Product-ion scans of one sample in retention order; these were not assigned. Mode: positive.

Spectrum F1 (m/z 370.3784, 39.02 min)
{"msms": [[195.0935, 6], [289.1013, 6], [295.1133, 6], [296.2596, 4], [311.1577, 5], [313.3486, 5], [328.2127, 5], [329.0820, 46], [352.3897, 100], [353.3189, 22]]}

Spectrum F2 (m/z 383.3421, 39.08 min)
{"msms": [[281.3256, 13], [311.3129, 9], [323.3835, 37], [325.1907, 13], [327.2781, 14], [338.4071, 9], [347.3486, 10], [355.3152, 11], [365.3450, 100], [366.3586, 18]]}

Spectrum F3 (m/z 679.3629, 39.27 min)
{"msms": [[309.1900, 15], [594.3677, 18], [595.1032, 16], [619.5864, 49], [621.3782, 28], [623.3837, 29], [650.8440, 18], [660.4349, 20], [661.6357, 95], [662.6970, 100]]}

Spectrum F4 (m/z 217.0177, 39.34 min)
{"msms": [[111.0482, 10], [129.0384, 8], [154.9313, 36], [157.0930, 100], [157.9607, 13], [173.0767, 66], [175.0252, 13], [176.0191, 7], [199.0959, 82], [200.1247, 10]]}

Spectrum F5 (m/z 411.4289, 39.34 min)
{"msms": [[128.9531, 16], [138.9542, 6], [164.9223, 7], [181.2104, 6], [188.0773, 6], [198.1445, 6], [217.0182, 100], [240.9864, 6], [326.9326, 8], [393.3159, 11]]}

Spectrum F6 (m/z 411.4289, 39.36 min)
{"msms": [[100.0913, 11], [216.9382, 83], [326.2489, 11], [327.0493, 9], [345.3687, 11], [351.1133, 51], [367.8116, 11], [369.2347, 19], [393.3015, 100], [394.3738, 29]]}

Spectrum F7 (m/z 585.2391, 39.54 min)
{"msms": [[193.2464, 1], [211.1502, 39], [340.0410, 23], [445.4218, 2], [525.3470, 1], [565.4875, 1], [566.3761, 5], [567.6321, 22], [568.3151, 100], [576.2476, 2]]}

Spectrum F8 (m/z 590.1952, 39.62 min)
{"msms": [[447.1108, 13], [506.0386, 12], [529.5320, 26], [531.6030, 15], [544.5164, 7], [545.9664, 9], [555.4390, 8], [571.5005, 36], [572.4636, 82], [573.4688, 100]]}

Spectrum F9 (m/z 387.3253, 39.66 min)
{"msms": [[172.9992, 9], [201.0575, 100], [202.0834, 4], [217.1018, 1], [219.0614, 9], [327.1796, 2], [331.1535, 5], [343.0426, 2], [369.2247, 11], [370.3133, 2]]}

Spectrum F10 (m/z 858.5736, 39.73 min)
{"msms": [[183.9764, 25], [598.5731, 24], [659.6666, 67], [673.7067, 87], [771.5905, 100], [772.6476, 49], [799.5687, 41], [801.4578, 28], [840.6184, 52], [841.5685, 27]]}

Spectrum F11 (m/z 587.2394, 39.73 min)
{"msms": [[111.1174, 55], [128.9532, 68], [156.1265, 43], [171.0746, 43], [211.2070, 100], [247.8705, 43], [248.8098, 41], [316.2336, 40], [484.4156, 47], [570.4247, 46]]}

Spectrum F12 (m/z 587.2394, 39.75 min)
{"msms": [[211.1544, 14], [339.9924, 4], [341.0641, 5], [341.9580, 10], [474.5059, 14], [475.4210, 5], [527.0322, 5], [551.4271, 5], [568.8330, 9], [570.0381, 100]]}

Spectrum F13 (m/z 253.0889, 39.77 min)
{"msms": [[175.0910, 9], [177.1365, 9], [193.0533, 42], [194.1865, 9], [195.1010, 59], [196.2065, 24], [211.0295, 86], [217.2161, 11], [235.1731, 100], [236.2834, 16]]}

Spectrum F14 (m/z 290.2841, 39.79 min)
{"msms": [[185.1995, 13], [193.0651, 10], [230.2249, 16], [231.1368, 13], [245.1587, 14], [247.1725, 16], [249.0786, 10], [255.2000, 17], [272.2139, 30], [273.2235, 100]]}

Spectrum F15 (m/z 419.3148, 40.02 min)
{"msms": [[71.0412, 8], [85.0278, 22], [113.0304, 3], [126.9908, 66], [148.9183, 19], [261.0480, 4], [275.0290, 100], [289.1053, 6], [293.0780, 38], [401.3372, 3]]}

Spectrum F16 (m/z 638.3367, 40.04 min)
{"msms": [[168.8804, 4], [297.2741, 4], [337.0268, 5], [393.0880, 5], [394.0920, 6], [428.1234, 4], [525.1850, 7], [526.1831, 30], [581.2409, 12], [582.2463, 100]]}

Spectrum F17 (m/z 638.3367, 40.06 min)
{"msms": [[526.2389, 3], [561.4847, 2], [562.5134, 2], [581.2152, 25], [582.2950, 100], [583.1006, 2], [620.5953, 11], [621.4948, 9], [629.3685, 3], [630.0501, 2]]}

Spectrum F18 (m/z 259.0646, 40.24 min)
{"msms": [[98.0032, 2], [114.9132, 5], [156.9612, 9], [217.0181, 12], [259.0655, 100]]}

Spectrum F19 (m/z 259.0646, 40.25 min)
{"msms": [[103.0063, 13], [125.1008, 8], [145.1550, 13], [185.1258, 16], [213.2057, 15], [217.1928, 26], [218.1736, 19], [223.2690, 12], [241.1385, 100], [242.1886, 24]]}

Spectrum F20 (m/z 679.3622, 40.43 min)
{"msms": [[561.5472, 17], [605.5205, 28], [619.4150, 28], [621.2380, 33], [621.8787, 18], [643.6113, 17], [661.0916, 38], [661.7863, 100], [662.6201, 49], [670.4927, 22]]}

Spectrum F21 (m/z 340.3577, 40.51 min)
{"msms": [[136.0809, 6], [136.9789, 6], [158.0849, 5], [166.0594, 5], [196.1331, 6], [281.2017, 7], [284.3536, 100], [297.2064, 11], [322.3852, 58], [325.1028, 11]]}

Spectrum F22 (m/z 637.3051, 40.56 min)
{"msms": [[133.0865, 1], [184.0737, 4], [307.9462, 1], [337.0212, 1], [393.0862, 7], [525.1810, 20], [532.4733, 1], [563.3339, 1], [581.2429, 100], [637.3052, 27]]}

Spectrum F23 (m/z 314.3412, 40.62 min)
{"msms": [[296.3023, 65], [297.2379, 2], [314.3369, 100]]}

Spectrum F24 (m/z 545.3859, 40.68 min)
{"msms": [[457.5439, 14], [460.1154, 19], [485.2301, 54], [487.2599, 39], [501.4998, 21], [509.4877, 26], [526.6090, 19], [527.5228, 100], [528.5327, 23], [536.5095, 16]]}

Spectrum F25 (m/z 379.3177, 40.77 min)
{"msms": [[108.9754, 8], [151.1688, 9], [193.1675, 10], [239.2225, 7], [319.3201, 12], [321.1577, 9], [333.4066, 8], [343.4119, 17], [361.3153, 100], [362.3167, 10]]}

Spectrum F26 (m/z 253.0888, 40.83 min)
{"msms": [[139.1068, 9], [151.0333, 12], [192.9747, 45], [194.9865, 56], [196.1178, 26], [207.2262, 10], [210.9861, 64], [217.1089, 12], [235.1204, 100], [236.1340, 14]]}

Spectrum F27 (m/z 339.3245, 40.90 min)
{"msms": [[95.0854, 46], [97.1011, 29], [109.1012, 33], [111.1169, 17], [123.1169, 21], [137.1327, 12], [249.2578, 9], [267.2686, 32], [285.2792, 80], [339.3239, 100]]}

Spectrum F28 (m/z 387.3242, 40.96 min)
{"msms": [[173.0419, 13], [201.0863, 100], [202.1890, 3], [217.2122, 4], [219.1213, 8], [243.1306, 7], [255.1335, 2], [303.0484, 2], [331.2628, 2], [369.3358, 12]]}

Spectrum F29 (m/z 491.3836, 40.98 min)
{"msms": [[270.2598, 5], [371.2817, 5], [431.4287, 12], [433.4408, 26], [447.4374, 7], [449.2769, 9], [463.4804, 6], [473.4544, 100], [474.3857, 16], [482.6671, 7]]}

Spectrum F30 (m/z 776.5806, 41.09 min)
{"msms": [[183.9609, 100], [421.3800, 4], [577.5300, 20], [591.5896, 47], [614.5299, 3], [690.2115, 4], [691.2547, 7], [692.1564, 4], [758.6289, 57], [759.5128, 5]]}

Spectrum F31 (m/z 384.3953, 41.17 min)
{"msms": [[97.1018, 2], [103.0752, 23], [254.2470, 2], [296.2945, 3], [310.3106, 50], [323.3311, 22], [328.9922, 2], [330.7102, 2], [354.3705, 4], [366.3730, 100]]}

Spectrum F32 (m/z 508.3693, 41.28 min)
{"msms": [[314.3145, 100], [436.4694, 1], [450.0314, 2], [450.9731, 3], [453.1589, 5], [472.3497, 1], [489.3340, 2], [490.5042, 14], [491.4112, 8]]}

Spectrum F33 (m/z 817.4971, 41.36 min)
{"msms": [[120.9662, 46], [184.0735, 32], [195.0032, 7], [313.2737, 90], [335.2558, 3], [385.2738, 62], [407.2557, 71], [433.2327, 39], [487.2231, 6], [505.2328, 100]]}

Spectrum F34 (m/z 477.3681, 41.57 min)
{"msms": [[253.1653, 5], [333.2215, 6], [403.4101, 5], [417.3932, 14], [419.3847, 12], [420.2670, 13], [435.4431, 6], [441.3607, 6], [459.4106, 100], [460.3232, 48]]}

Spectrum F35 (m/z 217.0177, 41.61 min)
{"msms": [[143.0702, 15], [147.0619, 8], [155.0674, 71], [157.0110, 79], [157.9742, 11], [173.0041, 100], [174.0033, 9], [175.0808, 20], [175.9839, 38], [199.0952, 87]]}

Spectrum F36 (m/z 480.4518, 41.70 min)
{"msms": [[395.2322, 10], [406.5013, 10], [420.2538, 12], [421.2734, 7], [422.3834, 13], [435.3664, 29], [462.3604, 100], [463.3374, 78], [471.3597, 10], [472.1281, 9]]}

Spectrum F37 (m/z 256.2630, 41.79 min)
{"msms": [[88.0515, 9], [137.0099, 7], [196.1180, 20], [196.9781, 7], [202.1439, 6], [211.1416, 6], [212.9990, 19], [221.2585, 36], [238.1599, 53], [239.1421, 100]]}

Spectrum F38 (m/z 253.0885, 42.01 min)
{"msms": [[175.1357, 9], [177.0831, 9], [181.1423, 8], [192.9919, 52], [195.0284, 61], [196.1874, 27], [207.2282, 11], [211.0001, 100], [217.2695, 7], [235.1671, 95]]}

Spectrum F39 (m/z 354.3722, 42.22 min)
{"msms": [[103.0000, 100], [175.1437, 40], [267.1548, 7], [295.2799, 14], [318.3540, 6], [319.2581, 5], [322.3856, 6], [336.2857, 25], [337.3569, 44]]}

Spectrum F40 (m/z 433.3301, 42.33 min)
{"msms": [[85.0453, 51], [99.0331, 20], [127.0022, 76], [141.0097, 89], [148.9343, 9], [275.0425, 82], [289.0591, 100], [293.1216, 36], [307.1593, 34], [415.3235, 4]]}

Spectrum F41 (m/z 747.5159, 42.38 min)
{"msms": [[184.0734, 100], [185.0766, 15], [251.0360, 2], [384.2676, 2], [410.7298, 2], [421.9709, 2], [423.2115, 2], [463.2176, 7], [465.2400, 4], [571.6657, 2]]}

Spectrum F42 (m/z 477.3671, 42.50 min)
{"msms": [[101.9005, 72], [109.1017, 88], [128.9539, 100], [133.0875, 82], [167.8394, 49], [197.1364, 60], [214.0054, 57], [363.8537, 52], [365.0115, 53], [463.9492, 51]]}

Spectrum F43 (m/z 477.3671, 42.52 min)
{"msms": [[401.3567, 8], [417.3282, 11], [418.3674, 7], [419.4241, 15], [421.3059, 12], [432.3433, 10], [441.4737, 15], [458.7473, 15], [459.4911, 100], [460.4463, 49]]}

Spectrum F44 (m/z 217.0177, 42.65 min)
{"msms": [[109.1082, 8], [111.0563, 20], [114.1459, 8], [115.0731, 8], [155.0249, 71], [157.1517, 88], [157.9099, 15], [173.1361, 71], [176.0333, 42], [199.1738, 100]]}

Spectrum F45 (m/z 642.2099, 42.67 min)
{"msms": [[223.0562, 10], [328.3667, 8], [354.9953, 51], [371.0907, 56], [445.0694, 36], [591.3118, 11], [593.0977, 100], [607.0566, 14], [624.6835, 20], [625.5616, 14]]}

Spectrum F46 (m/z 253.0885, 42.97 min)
{"msms": [[59.0222, 24], [97.1276, 10], [150.9991, 9], [192.9785, 49], [194.9812, 84], [196.1023, 16], [207.2392, 10], [210.9960, 68], [217.1329, 13], [235.1540, 100]]}

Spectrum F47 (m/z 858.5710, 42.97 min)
{"msms": [[184.0735, 100], [207.9991, 7], [226.0572, 5], [235.0633, 6], [311.2388, 5], [477.3089, 5], [519.0599, 5], [675.5383, 13], [766.1411, 6], [771.4729, 11]]}

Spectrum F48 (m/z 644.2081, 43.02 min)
{"msms": [[357.1368, 22], [372.1236, 19], [373.0367, 31], [447.2259, 25], [586.5654, 12], [595.0620, 100], [609.0436, 35], [625.8876, 18], [626.6092, 54], [627.4993, 24]]}

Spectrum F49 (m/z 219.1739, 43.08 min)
{"msms": [[135.1551, 87], [145.1198, 34], [149.1580, 100], [159.1313, 48], [163.1605, 85], [175.1513, 29], [177.0837, 39], [177.9193, 39], [201.1261, 69], [203.1199, 53]]}

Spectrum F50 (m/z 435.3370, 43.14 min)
{"msms": [[85.0688, 26], [127.0614, 26], [142.0518, 24], [276.1674, 34], [277.1778, 33], [290.2040, 33], [291.2473, 41], [377.4451, 22], [417.4265, 100], [418.3956, 23]]}

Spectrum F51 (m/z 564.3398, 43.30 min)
{"msms": [[133.0860, 2], [219.1745, 100], [260.1646, 29], [346.1762, 37], [564.3436, 2]]}

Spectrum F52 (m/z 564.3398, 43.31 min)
{"msms": [[219.1372, 9], [260.1505, 12], [345.0990, 2], [346.1982, 100], [504.5077, 2], [505.5296, 1], [506.4115, 1], [528.6027, 2], [546.5624, 8], [547.4199, 13]]}

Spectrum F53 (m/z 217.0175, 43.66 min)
{"msms": [[110.9595, 9], [115.1101, 5], [129.0567, 8], [155.0753, 46], [157.0565, 100], [158.0338, 5], [173.1432, 66], [175.0849, 35], [176.0672, 34], [199.0680, 71]]}

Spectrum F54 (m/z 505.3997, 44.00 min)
{"msms": [[95.0854, 98], [109.1011, 95], [128.9540, 100], [153.1937, 69], [164.1949, 69], [179.0919, 75], [185.1334, 74], [191.8518, 76], [466.7989, 83], [486.0058, 73]]}

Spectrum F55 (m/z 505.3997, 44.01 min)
{"msms": [[363.4059, 7], [377.9374, 7], [385.3537, 8], [405.4283, 7], [407.2224, 13], [445.4469, 23], [469.4849, 9], [487.5805, 100], [488.3883, 30], [496.9008, 29]]}

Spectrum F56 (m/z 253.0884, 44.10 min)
{"msms": [[59.0584, 30], [168.9408, 8], [178.1948, 8], [193.0326, 46], [195.0386, 64], [196.2455, 20], [211.0117, 73], [217.2247, 12], [235.1325, 100], [236.2625, 13]]}

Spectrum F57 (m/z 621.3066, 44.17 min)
{"msms": [[215.1433, 16], [227.2009, 100], [228.2041, 19], [271.2062, 38], [279.1146, 29], [335.1774, 39], [433.1537, 14], [453.1223, 24], [509.1856, 76], [621.2979, 89]]}

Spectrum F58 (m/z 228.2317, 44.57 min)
{"msms": [[88.0318, 21], [116.0523, 8], [136.1065, 8], [139.0268, 10], [168.1864, 15], [170.1915, 18], [182.1317, 11], [186.1525, 19], [210.1554, 100], [211.1922, 80]]}

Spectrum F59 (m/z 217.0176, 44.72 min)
{"msms": [[115.0278, 8], [129.0261, 8], [155.0518, 75], [157.0325, 100], [173.0225, 72], [175.0439, 12], [175.9446, 24], [189.1826, 11], [199.1004, 49], [200.0922, 9]]}

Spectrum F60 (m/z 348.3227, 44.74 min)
{"msms": [[111.8780, 3], [113.9793, 3], [122.1204, 3], [129.8757, 4], [141.9238, 4], [157.8638, 3], [191.1186, 3], [330.2703, 4], [330.3174, 4], [348.3241, 100]]}

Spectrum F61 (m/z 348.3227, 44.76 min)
{"msms": [[203.0693, 11], [226.2680, 12], [230.2504, 14], [262.1844, 11], [273.1260, 17], [288.1358, 18], [290.3276, 15], [305.2596, 9], [330.3446, 100], [331.3705, 40]]}

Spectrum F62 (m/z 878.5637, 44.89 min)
{"msms": [[287.0761, 100], [605.7199, 7], [623.4517, 6], [818.1247, 5], [818.7616, 6], [820.7568, 7], [842.9822, 5], [860.7281, 28], [861.7790, 9], [870.0223, 7]]}

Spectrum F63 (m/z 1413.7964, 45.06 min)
{"msms": [[696.3605, 18], [1266.9105, 100], [1267.8837, 47], [1268.9204, 20]]}

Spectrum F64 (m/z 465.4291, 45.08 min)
{"msms": [[111.0708, 3], [267.1838, 3], [281.2583, 3], [295.2608, 3], [297.2848, 3], [357.4357, 3], [375.4240, 43], [393.4179, 100], [411.4175, 25], [447.4421, 12]]}

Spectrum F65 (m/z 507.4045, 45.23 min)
{"msms": [[329.1332, 5], [405.4538, 5], [409.4648, 5], [434.4794, 4], [447.4462, 8], [449.7603, 14], [451.4013, 5], [488.9131, 5], [489.5753, 100], [490.4988, 19]]}

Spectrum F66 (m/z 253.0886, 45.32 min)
{"msms": [[59.0536, 34], [123.1552, 7], [138.1500, 8], [193.0064, 44], [195.0260, 75], [196.2306, 29], [211.0331, 87], [217.2159, 11], [235.1996, 100], [236.2726, 10]]}

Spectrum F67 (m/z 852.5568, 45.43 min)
{"msms": [[183.8812, 49], [406.3574, 75], [653.6215, 37], [700.6593, 26], [765.4675, 93], [766.6274, 19], [793.7537, 45], [801.3652, 20], [834.6460, 100], [835.4521, 25]]}

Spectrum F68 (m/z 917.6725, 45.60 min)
{"msms": [[469.3799, 60], [470.4044, 100], [471.4001, 57], [472.1895, 1], [899.5317, 3]]}

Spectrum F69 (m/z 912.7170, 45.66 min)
{"msms": [[628.3394, 45], [650.8857, 40], [700.5399, 42], [792.6359, 51], [825.7422, 100], [826.6324, 42], [827.6893, 94], [852.5809, 35], [894.6793, 69], [895.7150, 63]]}

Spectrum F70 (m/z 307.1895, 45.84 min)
{"msms": [[57.0712, 3], [71.0559, 7], [85.0504, 23], [141.0666, 23], [148.9476, 100], [166.9696, 33], [247.2310, 3], [249.1989, 2], [251.0114, 4], [289.1502, 26]]}

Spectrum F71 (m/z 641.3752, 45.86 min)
{"msms": [[146.9375, 1], [195.0945, 4], [397.2111, 2], [469.4319, 2], [495.5827, 13], [517.5273, 100], [581.7017, 3], [605.4819, 3], [623.6815, 12], [624.6684, 11]]}

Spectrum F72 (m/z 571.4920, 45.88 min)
{"msms": [[290.2856, 10], [431.2148, 26], [511.3546, 9], [513.3199, 8], [515.4257, 92], [516.4838, 13], [535.5034, 9], [553.5541, 100], [554.5425, 33], [563.1530, 36]]}

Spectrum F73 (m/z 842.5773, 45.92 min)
{"msms": [[262.1978, 35], [463.3560, 31], [500.5310, 36], [518.4398, 27], [657.6238, 100], [723.5092, 30], [757.4717, 45], [782.3972, 36], [783.4617, 30], [824.6418, 68]]}

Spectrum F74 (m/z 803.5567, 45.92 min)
{"msms": [[184.0734, 14], [219.1745, 100], [220.1779, 75], [221.1809, 16]]}

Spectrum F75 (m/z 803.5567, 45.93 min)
{"msms": [[203.0525, 6], [204.0482, 5], [219.1223, 100], [220.0858, 78], [221.0881, 19], [729.7996, 4], [730.4830, 10], [784.6743, 3], [785.7571, 14], [786.5353, 34]]}

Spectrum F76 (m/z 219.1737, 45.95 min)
{"msms": [[121.1267, 4], [135.0946, 15], [159.0637, 9], [161.1093, 4], [163.1514, 12], [173.1270, 8], [191.1467, 6], [201.1685, 19], [203.0951, 100], [203.9818, 6]]}

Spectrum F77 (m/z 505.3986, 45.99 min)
{"msms": [[281.1872, 10], [284.0676, 10], [362.3579, 9], [403.4719, 16], [449.5363, 20], [459.3638, 13], [469.5365, 8], [487.4615, 100], [496.4404, 10], [497.2317, 27]]}

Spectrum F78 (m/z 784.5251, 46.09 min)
{"msms": [[163.1117, 3], [184.0735, 100], [203.1420, 5], [207.9995, 4], [219.1746, 21], [220.1785, 8], [313.2728, 7], [347.1821, 4], [437.3361, 5], [599.5031, 6]]}

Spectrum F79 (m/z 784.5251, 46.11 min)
{"msms": [[183.9352, 13], [436.4195, 11], [437.3387, 15], [599.5301, 100], [700.6328, 12], [724.6034, 10], [725.5621, 11], [766.5752, 87], [767.4899, 11], [769.5164, 11]]}

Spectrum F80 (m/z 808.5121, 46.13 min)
{"msms": [[241.1436, 8], [242.1375, 4], [370.2164, 47], [371.2154, 35], [372.1799, 5], [588.5089, 45], [589.4418, 100], [590.4070, 27], [723.6088, 2]]}

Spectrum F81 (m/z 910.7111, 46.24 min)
{"msms": [[473.5086, 19], [474.2251, 65], [648.6574, 19], [649.7148, 69], [650.6079, 100], [651.6295, 29], [692.4791, 76], [693.4999, 27], [791.7198, 18], [893.9097, 20]]}

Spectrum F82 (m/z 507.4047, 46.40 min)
{"msms": [[253.0167, 3], [447.4109, 12], [448.3467, 7], [449.8719, 24], [465.4128, 4], [471.5090, 8], [488.4357, 5], [489.5345, 100], [490.5646, 22], [491.4399, 4]]}

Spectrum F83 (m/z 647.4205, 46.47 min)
{"msms": [[479.2355, 6], [535.2980, 54], [591.3599, 100], [647.4233, 87]]}

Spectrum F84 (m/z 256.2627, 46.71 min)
{"msms": [[102.1335, 15], [137.0444, 11], [155.1567, 11], [196.2097, 21], [210.2564, 20], [213.2288, 12], [214.1499, 27], [220.2642, 15], [238.2589, 100], [239.1825, 89]]}

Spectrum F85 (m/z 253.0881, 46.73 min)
{"msms": [[59.0527, 39], [123.0650, 6], [175.1971, 6], [193.0143, 28], [195.0420, 89], [196.2199, 20], [211.0452, 52], [217.1972, 11], [235.1931, 100], [236.2574, 11]]}

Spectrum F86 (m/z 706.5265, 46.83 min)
{"msms": [[124.9997, 2], [184.0734, 100], [185.0771, 24], [186.0778, 11]]}

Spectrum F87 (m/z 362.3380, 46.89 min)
{"msms": [[95.0167, 12], [280.9123, 23], [302.2199, 22], [303.1944, 25], [304.2415, 12], [307.1593, 28], [320.3710, 24], [327.3263, 15], [344.2369, 100], [345.3145, 33]]}

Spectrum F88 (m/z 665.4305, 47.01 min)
{"msms": [[471.3901, 2], [541.5273, 3], [553.2953, 3], [591.4155, 11], [609.3786, 35], [647.4877, 100], [648.3679, 3]]}

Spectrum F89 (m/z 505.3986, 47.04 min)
{"msms": [[266.2558, 10], [334.1945, 8], [375.4319, 7], [413.4405, 9], [433.3105, 18], [445.3709, 20], [447.8628, 10], [487.5325, 100], [488.4674, 39], [497.1155, 35]]}

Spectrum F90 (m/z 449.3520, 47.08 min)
{"msms": [[85.0721, 34], [99.0640, 23], [141.0921, 88], [142.1057, 73], [289.1429, 40], [290.1938, 94], [291.1864, 100], [308.2267, 19], [309.2031, 29], [431.4760, 19]]}

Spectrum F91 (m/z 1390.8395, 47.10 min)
{"msms": [[930.6425, 54], [977.3221, 49], [992.6360, 44], [1020.6439, 100], [1094.7983, 48], [1147.3500, 47], [1301.3967, 68], [1344.3473, 78], [1372.9747, 58], [1385.0071, 42]]}

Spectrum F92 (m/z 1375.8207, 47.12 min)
{"msms": [[607.5161, 42], [862.8787, 34], [916.2720, 100], [924.1151, 30], [994.1821, 43], [1045.7767, 32], [1290.5039, 38], [1339.9099, 52], [1350.5488, 49], [1357.1504, 32]]}

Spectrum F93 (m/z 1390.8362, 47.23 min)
{"msms": [[883.1455, 40], [884.7810, 24], [994.8425, 32], [1084.2338, 37], [1100.2867, 29], [1184.3877, 34], [1223.4032, 66], [1285.1069, 33], [1320.8054, 100], [1355.8939, 26]]}

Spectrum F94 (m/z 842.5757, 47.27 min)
{"msms": [[643.4933, 22], [657.6648, 58], [741.5159, 100], [756.0029, 16], [762.6958, 24], [783.5993, 18], [799.6914, 29], [812.9038, 18], [824.4924, 61], [825.6837, 18]]}

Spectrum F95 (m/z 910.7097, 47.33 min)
{"msms": [[283.0311, 34], [311.2150, 61], [648.7210, 32], [649.6895, 54], [650.5567, 100], [711.5955, 46], [764.5703, 24], [852.5983, 50], [892.8336, 94], [893.7659, 53]]}

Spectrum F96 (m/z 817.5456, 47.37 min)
{"msms": [[203.0673, 6], [219.1086, 100], [526.3286, 8], [576.3002, 12], [632.4227, 15], [688.3886, 27], [743.0076, 4], [744.4153, 71], [799.6990, 5], [817.5558, 10]]}

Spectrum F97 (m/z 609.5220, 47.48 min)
{"msms": [[267.1585, 8], [281.2218, 32], [293.3581, 8], [355.0753, 100], [549.4489, 18], [551.4349, 24], [553.3636, 8], [573.5810, 8], [591.5109, 81], [592.5262, 56]]}

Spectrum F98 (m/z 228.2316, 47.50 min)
{"msms": [[88.0973, 44], [128.0915, 56], [144.0784, 12], [168.0533, 27], [170.1267, 17], [172.1875, 9], [186.1808, 15], [192.2422, 14], [210.2030, 73], [211.1702, 100]]}

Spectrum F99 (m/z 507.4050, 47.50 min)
{"msms": [[109.1012, 48], [123.1161, 33], [139.0031, 26], [187.9227, 25], [243.0162, 45], [310.0346, 29], [344.3159, 27], [364.8760, 45], [412.0037, 27], [489.4739, 100]]}

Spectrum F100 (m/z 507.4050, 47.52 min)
{"msms": [[300.3611, 9], [327.3776, 16], [409.4269, 8], [433.5088, 6], [447.4194, 13], [448.3073, 7], [462.5183, 15], [471.5727, 10], [489.4171, 100], [490.4810, 22]]}

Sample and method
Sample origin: Homo sapiens
MS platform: LTQ Orbitrap Velos
Preparation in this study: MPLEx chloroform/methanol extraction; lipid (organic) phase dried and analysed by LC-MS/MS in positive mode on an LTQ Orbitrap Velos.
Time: 12 hours
Material: Calu-3 2B4 cells
Method: lipidomics, positive mode
Treatment: MERS-CoV delta16 mutant infection
Project: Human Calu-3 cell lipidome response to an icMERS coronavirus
